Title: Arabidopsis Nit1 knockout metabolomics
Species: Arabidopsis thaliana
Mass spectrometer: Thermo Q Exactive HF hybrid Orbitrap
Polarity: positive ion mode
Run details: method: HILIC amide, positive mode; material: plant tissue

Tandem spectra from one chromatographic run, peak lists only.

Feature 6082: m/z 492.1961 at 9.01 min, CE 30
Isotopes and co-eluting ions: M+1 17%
m/z  相対強度
60.0811  1.17
86.0965  4.47
124.9998  2.23
184.0735  100.00

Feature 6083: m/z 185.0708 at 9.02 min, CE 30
m/z  相対強度
60.0811  9.91
61.0844  14.35
86.0965  3.03
87.0998  100.00
98.9843  1.94
105.1104  1.93
125.0000  40.35
126.0034  25.50

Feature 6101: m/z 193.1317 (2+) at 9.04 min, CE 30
m/z  相対強度
58.0655  4.70
59.0733  5.05
60.0810  5.03
70.0653  16.41
112.0870  7.10
124.0758  4.87
149.5975  14.47
175.1193  4.18
193.1317  100.00
229.1545  15.67

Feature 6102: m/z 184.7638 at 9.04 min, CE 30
m/z  相対強度
60.0811  11.33
61.0844  15.20
86.0964  3.98
87.0998  100.00
98.9844  2.24
105.1106  2.66
125.0000  42.50
126.0034  25.71

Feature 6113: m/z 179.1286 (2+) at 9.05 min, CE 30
m/z  相対強度
67.0544  15.22
84.0809  100.00
85.0649  21.90
92.0782  12.07
147.6125  48.36
152.0707  23.03
179.1286  62.65
228.1709  62.55
229.1547  50.83
340.2236  22.00

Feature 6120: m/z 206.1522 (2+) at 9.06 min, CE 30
m/z  相対強度
58.0654  1.47
60.0811  1.20
84.0809  5.27
86.0965  2.10
130.0499  1.44
131.0535  2.69
146.9819  11.74
184.1573  2.98
206.1521  100.00
241.1547  4.46

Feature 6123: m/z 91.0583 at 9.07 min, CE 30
m/z  相対強度
73.0477  7.42
91.0583  100.00

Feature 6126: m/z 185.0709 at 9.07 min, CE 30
m/z  相対強度
60.0811  10.50
61.0844  12.87
86.0965  4.25
87.0998  100.00
98.9844  2.19
105.1107  1.97
125.0000  39.48
126.0034  25.23

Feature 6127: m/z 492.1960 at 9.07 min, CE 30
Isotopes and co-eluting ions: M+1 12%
m/z  相対強度
60.0811  1.18
86.0965  5.00
125.0000  2.65
184.0735  100.00

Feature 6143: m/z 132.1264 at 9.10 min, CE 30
m/z  相対強度
60.0559  43.95
61.0529  9.61
61.0592  9.99
72.0809  55.13
73.0842  100.00
98.0794  6.37
114.1031  1.78
115.1065  37.28

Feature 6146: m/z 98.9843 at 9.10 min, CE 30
m/z  相対強度
98.9843  100.00
99.0555  0.55

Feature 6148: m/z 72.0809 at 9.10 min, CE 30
m/z  相対強度
55.0546  1.59
72.0809  100.00

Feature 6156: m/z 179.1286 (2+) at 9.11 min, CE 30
m/z  相対強度
67.0545  14.86
84.0809  100.00
85.0649  21.88
92.0783  10.51
147.6124  43.97
152.0706  22.83
179.1286  65.82
228.1708  64.01
229.1544  45.09
340.2234  24.39

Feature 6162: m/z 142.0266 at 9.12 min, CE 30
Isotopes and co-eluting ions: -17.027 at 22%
m/z  相対強度
51.8421  79.69
64.8446  90.85
90.2728  100.00
101.9855  99.69

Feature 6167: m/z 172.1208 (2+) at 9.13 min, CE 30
m/z  相対強度
67.0544  23.40
84.0809  85.11
126.0552  23.47
140.6047  49.37
169.1336  100.00
172.1208  64.75
197.1287  24.51
214.1552  59.62
215.1391  32.54
326.2079  22.96

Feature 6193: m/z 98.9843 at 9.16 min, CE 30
m/z  相対強度
98.9843  100.00
99.0556  0.51

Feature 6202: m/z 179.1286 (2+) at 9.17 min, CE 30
m/z  相対強度
67.0545  15.30
84.0809  100.00
85.0649  18.92
92.0784  11.77
147.6126  42.04
152.0709  20.69
179.1287  64.40
228.1710  64.55
229.1546  46.95
340.2235  23.82

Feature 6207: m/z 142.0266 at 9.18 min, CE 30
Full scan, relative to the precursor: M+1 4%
m/z  相対強度
55.0486  96.60
57.0816  86.53
70.0652  100.00

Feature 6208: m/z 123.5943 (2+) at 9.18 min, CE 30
m/z  相対強度
58.0655  10.38
59.0733  10.92
67.0544  19.45
78.0627  100.00
92.0783  19.87
117.1024  61.43
123.5944  14.20
155.1180  21.78
183.1494  61.57
229.1549  80.32

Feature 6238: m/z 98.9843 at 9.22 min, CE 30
m/z  相対強度
98.9843  100.00
99.0441  0.52
99.0553  1.11
99.0921  0.52

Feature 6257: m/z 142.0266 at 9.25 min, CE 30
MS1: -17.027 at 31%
m/z  相対強度
70.0645  51.22
86.0642  59.16
96.0446  87.19
96.0523  100.00

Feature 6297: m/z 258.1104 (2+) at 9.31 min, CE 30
m/z  相対強度
84.0446  6.02
86.0965  4.25
104.1072  100.00
125.0002  5.35
130.0504  3.17
142.0494  2.39
181.9858  2.56
184.0735  6.34
241.0822  5.98
258.1102  41.87

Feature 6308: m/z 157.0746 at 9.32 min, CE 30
m/z  相対強度
84.0637  2.07
94.0481  1.05
95.0606  1.87
96.0638  6.25
110.0715  23.54
111.0751  100.00

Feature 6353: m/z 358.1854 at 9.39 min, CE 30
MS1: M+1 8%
m/z  相対強度
86.0965  2.89
124.9999  1.10
175.1191  7.52
184.0735  100.00
358.1854  2.66

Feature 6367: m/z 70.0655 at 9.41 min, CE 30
m/z  相対強度
68.0496  1.68
70.0653  100.00

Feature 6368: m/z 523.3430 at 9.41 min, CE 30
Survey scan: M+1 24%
m/z  相対強度
60.0559  1.18
175.1192  100.00
349.2306  3.63

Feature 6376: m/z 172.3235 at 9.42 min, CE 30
m/z  相対強度
57.0794  51.64
72.0806  79.75
98.0601  72.52
109.1015  77.38
126.0551  100.00
144.0646  68.31

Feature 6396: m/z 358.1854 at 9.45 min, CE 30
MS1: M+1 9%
m/z  相対強度
86.0965  2.68
125.0000  1.14
175.1191  6.70
184.0735  100.00
358.1841  1.94

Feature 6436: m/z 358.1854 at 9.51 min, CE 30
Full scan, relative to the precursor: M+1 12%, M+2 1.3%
m/z  相対強度
86.0966  2.84
124.9999  1.19
175.1192  7.21
184.0736  100.00
358.1852  2.77

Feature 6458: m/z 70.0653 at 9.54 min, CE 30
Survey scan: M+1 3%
m/z  相対強度
68.0497  1.83
70.0653  100.00

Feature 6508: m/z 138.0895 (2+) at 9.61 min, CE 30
m/z  相対強度
60.0559  7.18
69.0337  7.97
70.0652  12.93
72.0684  100.00
84.0810  20.63
86.0658  9.78
93.0736  7.65
97.0284  6.72
112.0393  6.60
114.1028  15.44

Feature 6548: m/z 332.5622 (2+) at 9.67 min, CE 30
m/z  相対強度
97.0286  12.59
106.0288  3.01
123.0554  100.00
124.0590  3.38
136.0619  70.70
137.0666  1.76
232.0833  5.28
314.1345  1.09
348.0705  7.13
428.0372  13.70

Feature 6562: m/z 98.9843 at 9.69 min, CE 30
m/z  相対強度
98.9843  100.00
99.0438  0.79
99.0555  0.55

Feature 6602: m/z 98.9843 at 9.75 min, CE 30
m/z  相対強度
98.9843  100.00
99.0441  1.02

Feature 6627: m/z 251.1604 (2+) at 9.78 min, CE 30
m/z  相対強度
70.0653  11.82
72.0809  50.05
89.1074  3.83
198.1125  16.47
215.1392  19.46
216.1231  24.28
233.1498  16.97
234.1335  7.89
251.1623  100.00
456.2681  8.59

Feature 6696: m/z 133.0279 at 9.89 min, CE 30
m/z  相対強度
70.0653  27.95
74.0238  100.00
87.0555  59.28
116.0716  12.42

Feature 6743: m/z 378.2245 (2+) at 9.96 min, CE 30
m/z  相対強度
70.0653  20.46
102.0550  2.86
203.1028  4.46
270.1871  5.47
313.7029  22.17
314.2048  3.69
334.7085  7.06
369.2186  6.16
369.7160  2.68
378.2243  100.00

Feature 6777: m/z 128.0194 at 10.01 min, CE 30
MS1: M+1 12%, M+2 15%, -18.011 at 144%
m/z  相対強度
65.9552  60.08
82.0652  100.00
101.0899  54.46
103.9810  62.37

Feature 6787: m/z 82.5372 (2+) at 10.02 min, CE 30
m/z  相対強度
55.0546  1.25
56.0499  1.38
62.0241  6.36
71.0293  100.00
71.5299  13.15
80.0344  20.10
80.5349  3.56
82.5369  1.51
100.0241  4.83
118.0349  3.47

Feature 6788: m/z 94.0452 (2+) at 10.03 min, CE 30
m/z  相対強度
62.0240  4.57
71.0293  100.00
71.4402  2.81
71.5299  5.76
74.0751  2.60
80.0344  29.05
80.5350  2.61
103.3212  2.58
151.5593  2.90
168.0259  2.91

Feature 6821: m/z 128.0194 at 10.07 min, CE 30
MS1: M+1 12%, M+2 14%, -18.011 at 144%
m/z  相対強度
51.5934  49.03
51.9038  40.14
53.7435  38.74
55.7348  44.60
57.8686  49.40
58.6764  43.70
82.0653  100.00
113.5629  45.04

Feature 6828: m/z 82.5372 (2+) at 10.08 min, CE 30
m/z  相対強度
50.5162  2.89
55.0546  13.21
56.0498  13.97
62.0240  3.92
71.0293  100.00
71.5296  3.25
80.0344  23.76
86.4667  3.32
100.0242  4.37
122.3400  3.07

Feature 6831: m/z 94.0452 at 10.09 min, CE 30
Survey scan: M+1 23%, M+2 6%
m/z  相対強度
62.0243  4.56
71.0293  100.00
80.0344  27.17

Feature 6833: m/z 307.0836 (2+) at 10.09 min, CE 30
m/z  相対強度
76.0394  23.22
84.0445  89.11
130.0500  100.00
177.0330  24.39
179.0487  14.36
231.0436  32.71
235.0208  16.54
243.0435  11.69
275.5674  11.07
355.0743  27.25

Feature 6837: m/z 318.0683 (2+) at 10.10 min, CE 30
m/z  相対強度
76.0394  30.05
84.0445  83.20
130.0500  69.63
156.0772  32.84
190.0977  100.00
238.1189  79.35
282.1086  31.98
286.5522  45.04
300.1198  32.42
318.0688  49.66

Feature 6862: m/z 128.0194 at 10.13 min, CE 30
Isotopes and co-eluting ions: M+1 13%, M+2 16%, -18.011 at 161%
m/z  相対強度
82.0654  100.00
87.0132  8.29
100.0758  17.10
110.0606  27.72

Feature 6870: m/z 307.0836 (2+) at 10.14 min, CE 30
m/z  相対強度
76.0394  24.57
84.0445  94.58
130.0500  100.00
177.0331  25.20
179.0484  14.82
231.0437  33.79
235.0210  17.13
243.0435  11.04
257.0773  9.48
355.0740  25.61

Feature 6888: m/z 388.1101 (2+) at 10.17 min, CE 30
m/z  相対強度
74.0060  26.03
76.0395  24.28
84.0446  68.36
127.0390  23.41
130.0501  100.00
177.0331  33.62
231.0440  29.52
243.0440  24.60
346.0887  31.93
355.0753  21.33

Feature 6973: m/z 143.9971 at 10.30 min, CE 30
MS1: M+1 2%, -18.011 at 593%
m/z  相対強度
84.0442  27.61
84.9596  76.12
98.0600  100.00
126.0555  20.24

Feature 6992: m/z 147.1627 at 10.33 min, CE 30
m/z  相対強度
58.0653  3.96
72.0809  86.62
73.0842  100.00
75.0919  2.36
76.0949  3.20
85.0842  2.39
108.9736  3.03
113.1157  40.28
120.0017  2.85
130.1423  21.25

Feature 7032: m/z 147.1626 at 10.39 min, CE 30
m/z  相対強度
56.0579  2.52
58.0655  4.65
72.0809  81.93
73.0843  100.00
75.0922  3.29
99.0827  3.64
113.1156  35.11
130.1424  19.42

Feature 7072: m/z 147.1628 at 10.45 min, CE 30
m/z  相対強度
55.9897  3.71
58.0655  4.97
59.0689  3.96
72.0810  100.00
73.0842  91.36
76.0952  3.49
105.9469  3.14
113.1157  43.31
123.9649  3.57
130.1421  17.81

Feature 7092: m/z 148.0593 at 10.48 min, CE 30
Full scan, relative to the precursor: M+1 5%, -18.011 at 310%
m/z  相対強度
55.0546  30.20
63.0066  34.74
73.0841  54.35
84.0444  100.00
102.0547  25.05
103.0380  30.03
135.9876  27.34
148.0592  96.63

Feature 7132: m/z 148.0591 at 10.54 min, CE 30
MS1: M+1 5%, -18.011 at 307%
m/z  相対強度
55.0545  91.60
73.0843  78.32
74.0876  51.32
82.0651  46.29
84.0447  83.01
89.0223  63.33
103.0377  75.05
125.9712  49.66
148.0590  100.00

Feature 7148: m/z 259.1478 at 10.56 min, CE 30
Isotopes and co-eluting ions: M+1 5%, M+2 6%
m/z  相対強度
61.5620  85.01
86.8617  87.94
89.7366  82.91
100.2858  70.56
116.9109  100.00
177.5677  88.33
179.0649  91.89

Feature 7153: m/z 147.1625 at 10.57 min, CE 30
m/z  相対強度
58.0654  3.70
72.0809  83.74
73.0842  100.00
75.0914  3.21
76.0950  4.09
84.0445  3.56
102.0453  3.25
113.1158  36.30
123.9647  5.30
130.1423  16.71

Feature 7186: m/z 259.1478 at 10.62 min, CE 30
m/z  相対強度
55.1326  44.41
63.9460  45.43
68.1609  50.29
78.8209  45.63
118.2059  44.63
139.4106  45.02
218.9816  100.00

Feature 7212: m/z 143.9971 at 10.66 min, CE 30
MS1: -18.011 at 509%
m/z  相対強度
83.0270  19.99
84.0445  38.21
98.0602  100.00
128.9654  26.42

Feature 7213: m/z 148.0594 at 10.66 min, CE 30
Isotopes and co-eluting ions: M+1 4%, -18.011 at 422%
m/z  相対強度
55.0546  59.33
82.0650  49.10
84.0443  100.00
124.0946  46.31
148.0593  91.41

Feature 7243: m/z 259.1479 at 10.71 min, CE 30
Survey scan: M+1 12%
m/z  相対強度
55.1923  96.68
73.8626  91.80
77.7875  85.55
104.1069  81.54
178.0892  100.00

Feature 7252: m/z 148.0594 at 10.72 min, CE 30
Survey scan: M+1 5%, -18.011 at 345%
m/z  相対強度
84.0445  100.00
148.0592  86.47

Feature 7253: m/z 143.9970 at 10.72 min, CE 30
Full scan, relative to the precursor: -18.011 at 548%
m/z  相対強度
53.0811  21.22
55.9387  21.69
98.0602  100.00

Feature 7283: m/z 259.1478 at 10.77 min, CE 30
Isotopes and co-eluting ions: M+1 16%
m/z  相対強度
54.6545  88.62
77.1717  90.38
119.8261  100.00
149.0717  78.37

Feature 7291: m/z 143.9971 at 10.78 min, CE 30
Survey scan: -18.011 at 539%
m/z  相対強度
82.8310  64.49
98.0602  100.00
116.5247  84.26

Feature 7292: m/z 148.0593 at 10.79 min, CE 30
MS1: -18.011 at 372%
m/z  相対強度
55.0545  56.79
63.0067  53.71
84.0445  100.00
89.0223  41.60
102.0557  42.55
148.0594  62.99

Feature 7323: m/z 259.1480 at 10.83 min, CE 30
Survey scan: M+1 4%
m/z  相対強度
53.4282  77.93
55.7714  77.39
57.7962  96.73
65.1773  77.59
85.6289  87.70
102.7538  79.30
192.8720  100.00
231.3556  75.20

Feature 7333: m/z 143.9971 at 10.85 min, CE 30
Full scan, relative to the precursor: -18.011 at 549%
m/z  相対強度
84.0447  28.12
96.0536  22.92
98.0601  100.00
113.8941  22.69

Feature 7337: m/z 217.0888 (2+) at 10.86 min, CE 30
m/z  相対強度
53.0389  9.77
57.0702  12.05
95.0491  15.50
96.0528  22.07
106.0483  9.19
142.9962  82.96
143.9995  100.00
160.0225  56.64
161.0262  79.20
217.0869  19.34

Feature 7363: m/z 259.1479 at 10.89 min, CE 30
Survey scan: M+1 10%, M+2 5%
m/z  相対強度
68.4837  82.52
104.1066  82.67
105.1106  92.58
154.9691  100.00
196.5392  67.48
212.4530  71.58
215.2786  81.98

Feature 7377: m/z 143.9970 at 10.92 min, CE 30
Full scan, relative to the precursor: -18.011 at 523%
m/z  相対強度
55.9770  22.83
84.0444  37.92
98.0604  100.00
105.8824  22.73

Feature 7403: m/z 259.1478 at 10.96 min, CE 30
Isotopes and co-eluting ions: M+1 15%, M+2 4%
m/z  相対強度
78.0000  87.45
127.8492  97.27
154.9695  100.00

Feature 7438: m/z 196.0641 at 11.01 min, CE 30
m/z  相対強度
81.0700  20.67
84.0445  27.26
95.0856  25.03
196.0647  100.00

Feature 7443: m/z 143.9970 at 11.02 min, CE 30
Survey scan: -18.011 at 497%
m/z  相対強度
65.2275  39.58
98.0602  100.00
142.2842  36.77

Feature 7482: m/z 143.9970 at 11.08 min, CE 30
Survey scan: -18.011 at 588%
m/z  相対強度
73.3891  45.37
93.5492  47.80
98.0598  100.00
121.2417  45.32

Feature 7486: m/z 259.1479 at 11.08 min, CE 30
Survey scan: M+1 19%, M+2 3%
m/z  相対強度
61.4931  68.36
84.7370  81.49
88.8083  81.74
98.0340  63.77
154.9698  100.00
166.6400  80.03
198.6568  71.88
244.1835  67.77

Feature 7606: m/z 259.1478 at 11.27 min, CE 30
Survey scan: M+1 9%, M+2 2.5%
m/z  相対強度
50.4429  57.52
52.7874  62.70
55.1140  60.40
55.7952  58.59
71.1576  64.79
73.3814  81.45
114.7669  64.55
154.9698  100.00
232.1062  66.36

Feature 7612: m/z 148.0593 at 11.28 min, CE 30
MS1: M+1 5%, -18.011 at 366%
m/z  相対強度
63.0068  25.10
84.0444  100.00
98.0605  32.91
103.0380  36.23
148.0596  59.52

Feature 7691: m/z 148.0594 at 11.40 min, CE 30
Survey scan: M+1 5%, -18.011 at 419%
m/z  相対強度
84.0446  100.00
90.0912  21.19
112.1226  19.70
148.0602  39.04

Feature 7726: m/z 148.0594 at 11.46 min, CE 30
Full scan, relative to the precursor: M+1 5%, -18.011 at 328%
m/z  相対強度
55.0545  65.38
84.0444  100.00
103.0380  58.06
148.0596  83.79

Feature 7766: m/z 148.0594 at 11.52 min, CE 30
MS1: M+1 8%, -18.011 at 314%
m/z  相対強度
63.0067  37.50
82.0654  31.37
84.0444  100.00
102.0551  28.08
148.0587  86.82

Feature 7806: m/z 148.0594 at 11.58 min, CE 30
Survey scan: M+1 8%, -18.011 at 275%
m/z  相対強度
82.0651  48.68
84.0442  100.00
90.9000  39.26
98.0603  62.84
103.0377  75.68
114.8887  39.82
148.0595  88.92

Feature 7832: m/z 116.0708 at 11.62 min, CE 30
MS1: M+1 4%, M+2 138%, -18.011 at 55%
m/z  相対強度
70.0653  100.00
116.0707  29.76

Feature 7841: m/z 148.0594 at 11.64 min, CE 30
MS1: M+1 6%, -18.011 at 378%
m/z  相対強度
55.0545  58.69
61.0493  37.70
63.0065  50.98
82.0652  43.43
84.0444  100.00
89.0223  62.06
148.0591  71.58

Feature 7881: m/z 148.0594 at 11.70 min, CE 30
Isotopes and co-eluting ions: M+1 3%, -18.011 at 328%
m/z  相対強度
55.0545  55.08
63.0065  47.17
67.8821  40.14
78.0652  38.31
84.0444  89.75
102.0552  57.23
120.8540  39.58
130.0503  49.98
148.0596  100.00

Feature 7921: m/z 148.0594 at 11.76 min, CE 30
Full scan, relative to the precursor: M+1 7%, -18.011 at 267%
m/z  相対強度
55.0547  47.49
63.0069  33.42
82.0653  28.61
84.0444  100.00
89.0225  26.71
148.0594  42.41

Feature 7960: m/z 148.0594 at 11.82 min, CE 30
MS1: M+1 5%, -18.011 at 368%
m/z  相対強度
84.0447  67.53
88.1093  54.00
89.0225  46.12
103.0377  48.29
148.0596  100.00

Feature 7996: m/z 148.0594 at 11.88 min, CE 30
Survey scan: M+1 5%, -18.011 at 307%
m/z  相対強度
84.0445  100.00
89.0217  40.70
102.0547  61.23
103.0379  68.21
148.0596  95.41

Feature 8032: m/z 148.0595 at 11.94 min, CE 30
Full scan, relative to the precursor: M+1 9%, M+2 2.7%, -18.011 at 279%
m/z  相対強度
52.9361  39.67
55.0545  73.14
63.0064  53.03
67.0016  58.84
82.0651  71.09
84.0443  100.00
103.0371  40.80
148.0600  75.93

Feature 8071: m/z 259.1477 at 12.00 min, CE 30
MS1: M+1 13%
m/z  相対強度
62.9820  19.84
64.9737  13.53
71.1000  14.18
154.9692  100.00

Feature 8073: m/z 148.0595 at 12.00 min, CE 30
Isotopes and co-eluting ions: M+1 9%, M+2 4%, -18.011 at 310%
m/z  相対強度
63.0067  31.79
82.0655  22.39
84.0445  100.00
103.0374  28.93
148.0599  36.55

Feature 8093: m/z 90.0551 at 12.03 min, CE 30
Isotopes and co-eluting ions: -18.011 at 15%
m/z  相対強度
72.0810  100.00
90.0552  8.97

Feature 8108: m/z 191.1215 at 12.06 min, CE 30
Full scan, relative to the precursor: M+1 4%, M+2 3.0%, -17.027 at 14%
m/z  相対強度
79.1087  18.25
105.9630  100.00
146.0630  32.50
173.1314  18.80

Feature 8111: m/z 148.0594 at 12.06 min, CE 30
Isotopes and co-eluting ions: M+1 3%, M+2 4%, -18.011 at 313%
m/z  相対強度
53.9846  23.52
57.4549  20.14
75.5932  21.22
76.7930  25.85
80.5808  27.44
84.0444  100.00
148.0595  51.07

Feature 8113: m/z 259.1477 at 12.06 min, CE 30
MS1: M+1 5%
m/z  相対強度
55.3640  14.87
55.8104  12.74
62.0295  13.62
63.8249  13.16
88.4405  16.55
103.0699  15.34
154.9690  100.00

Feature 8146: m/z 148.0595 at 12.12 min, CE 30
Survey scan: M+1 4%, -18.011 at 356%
m/z  相対強度
55.0543  53.22
84.0445  100.00
89.0221  76.71
148.0598  96.73

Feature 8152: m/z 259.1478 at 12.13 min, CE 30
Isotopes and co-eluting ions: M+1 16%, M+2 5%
m/z  相対強度
154.9693  100.00
193.0846  11.18
220.8617  12.24
226.0090  11.29

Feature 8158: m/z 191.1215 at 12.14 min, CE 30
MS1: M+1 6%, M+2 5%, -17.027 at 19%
m/z  相対強度
84.9395  20.87
105.9630  100.00
126.0345  23.55
146.0627  43.73

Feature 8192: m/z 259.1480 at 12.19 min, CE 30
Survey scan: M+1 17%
m/z  相対強度
63.8010  8.58
65.6493  7.57
74.1422  7.91
92.4144  8.29
120.7956  9.05
154.9694  100.00
241.9099  8.86
245.8236  7.18

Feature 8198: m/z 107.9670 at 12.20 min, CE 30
m/z  相対強度
57.6895  57.75
66.8759  60.35
71.6869  56.76
80.0495  100.00

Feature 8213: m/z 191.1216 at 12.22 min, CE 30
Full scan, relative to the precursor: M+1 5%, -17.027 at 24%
m/z  相対強度
105.9634  88.47
149.9525  89.62
167.9632  100.00
171.1032  92.39
